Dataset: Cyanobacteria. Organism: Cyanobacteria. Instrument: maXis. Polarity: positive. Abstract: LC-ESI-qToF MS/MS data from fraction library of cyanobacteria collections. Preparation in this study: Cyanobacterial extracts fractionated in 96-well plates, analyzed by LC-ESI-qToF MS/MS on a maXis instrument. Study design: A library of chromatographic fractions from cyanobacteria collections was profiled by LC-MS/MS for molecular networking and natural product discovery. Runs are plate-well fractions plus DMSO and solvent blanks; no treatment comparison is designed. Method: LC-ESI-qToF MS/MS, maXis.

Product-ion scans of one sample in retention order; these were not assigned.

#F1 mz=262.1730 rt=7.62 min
strong (>30%): 247.2103 247.1199 247.0948 237.1074 229.1959 225.1592 219.8557 219.1067 212.0608 205.1975 203.1818 202.1051 201.1272 191.9886 183.1380 168.0312 164.0507 163.1469 159.8912 153.0299 151.1472 150.1358 149.1278 149.0968 147.1123 143.0867 137.1333 135.0810 128.9428 121.0964 119.0918 105.0216 92.0570

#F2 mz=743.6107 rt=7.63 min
strong (>30%): 375.3070 374.3011
medium (5-30%): 657.8885 605.2716 446.9420 393.3109 392.3097 377.1624 376.3146 375.7727 370.2977 349.7209 325.2679 321.2148 272.1318 262.1767 95.0837
weak (<5%): 725.2507 697.2085 678.5253 387.0761 383.1427 338.3283 337.3442 336.3304 332.1402 319.3020 317.1680 309.1373 294.9484 291.0473 266.2406 263.1704 221.1503 191.1484 123.1177

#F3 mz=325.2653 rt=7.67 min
strong (>30%): 323.1958
medium (5-30%): 323.3275 304.1817 287.9629 286.9033 286.3102 286.1755 279.2279 221.9064 208.1147 195.0711 194.2435 138.1004 135.0485 111.9391 102.1051

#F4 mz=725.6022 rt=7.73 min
strong (>30%): 374.3026
medium (5-30%): 376.3103 375.3048 267.1587
weak (<5%): 496.3823 496.3692 495.3705 401.1832 374.2056 338.1678 335.1766 325.2698 313.0804 285.1715 284.1550 273.1963 181.0861 168.0985 139.9048

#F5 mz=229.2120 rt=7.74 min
strong (>30%): 229.2159
medium (5-30%): 211.2085 208.1318 199.1200 192.1843 191.1775 190.1127 188.1692 188.0955 187.1777 186.9534 175.1466 173.1545 160.0854 159.1433 155.1056 149.1305 145.1227 135.1178 128.1442 123.1157 103.0748 97.0681 95.0858 93.0684 91.0516
weak (<5%): 220.0924 209.1985 154.0662 152.0567 139.1150 131.1072 117.0937 111.1160 110.1060 44.9018

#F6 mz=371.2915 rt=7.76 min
strong (>30%): 369.2958
medium (5-30%): 369.2322 359.3081 357.0742 352.3247 350.2169 348.6877 346.1833 340.6873 333.1483 332.1156 312.6792 311.1606 308.9280 305.1299 303.1860 292.1390 285.8017 285.1660 273.1816 267.2033 267.1578 265.7282 258.2827 255.0874 250.1145 242.0929 240.2321 229.0252 225.1977 224.1028 214.1795 212.1656 117.1322 77.9040

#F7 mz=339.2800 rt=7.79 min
strong (>30%): 337.3290 337.2682 337.1022 322.8193 321.2957 321.1193 320.2998 309.1730 302.2925 301.0790 299.1997 290.1116 285.2838 277.2026 275.2343 273.1804 268.2717 268.2456 266.1925 264.3058 263.1195 260.0291 247.2362 245.1406 243.1298 224.1237 211.2012 208.0973 194.0327 188.1719 183.1357 175.1071 156.1410 151.0815 148.1187 100.9278

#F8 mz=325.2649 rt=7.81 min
strong (>30%): 323.2018 322.1838 317.1694 308.1910 308.0198 298.1615 289.1028 286.3208 283.2875 282.7183 267.1617 257.2448 257.0820 252.8834 250.1371 245.1069 227.1410 214.9176 212.1081 207.1456 199.1289 124.1274 119.0858 109.1040 45.0153

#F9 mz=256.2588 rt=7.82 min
strong (>30%): 250.9342 248.9391 240.2666 238.2715 237.1851 233.0496 230.9819 219.1048 215.0431 214.9192 213.9209 211.2075 198.9156 195.9091 188.9869 186.1871 183.0580 183.0095 180.0889 164.1100 141.0920 121.0991 115.9635 102.0888 63.8899 50.0768

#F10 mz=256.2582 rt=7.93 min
strong (>30%): 241.8301 237.9227 237.7677 237.1880 231.0361 227.1738 224.1985 221.1541 220.9351 219.7828 216.9239 213.0482 205.0167 198.9434 195.9138 194.0912 185.0237 184.9858 174.0921 160.0278 149.0457 147.1153 145.1015 144.1392 122.0592 120.9939 120.0957

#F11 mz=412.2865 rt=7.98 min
strong (>30%): 376.3186
medium (5-30%): 378.3316 377.3178 299.1963
weak (<5%): 410.3856 410.2525 409.7480 392.0580 389.8973 387.8915 386.9473 379.4043 376.2665 375.2209 373.2187 372.1735 359.7607 353.1355 349.2562 349.1967 342.2059 329.1041 318.1794 317.1809 301.1926 296.2697 293.7535 271.2561 270.7679 260.1347 217.8830 206.7784 191.1816 140.9568 137.0589 125.1247

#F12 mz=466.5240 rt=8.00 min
strong (>30%): 464.3706 464.3176 463.3782 446.2794 444.1192 441.1451 440.2893 423.1482 420.2253 413.7789 393.2531 392.3073 374.2191 358.3154 353.7492 351.6857 333.2116 325.2697 311.1839 301.1042 299.1978 296.2320 293.2352 273.0917 270.2081 269.6979 265.9649 226.9641 215.1241 202.8956 200.9299 199.1170 195.0985 133.0870
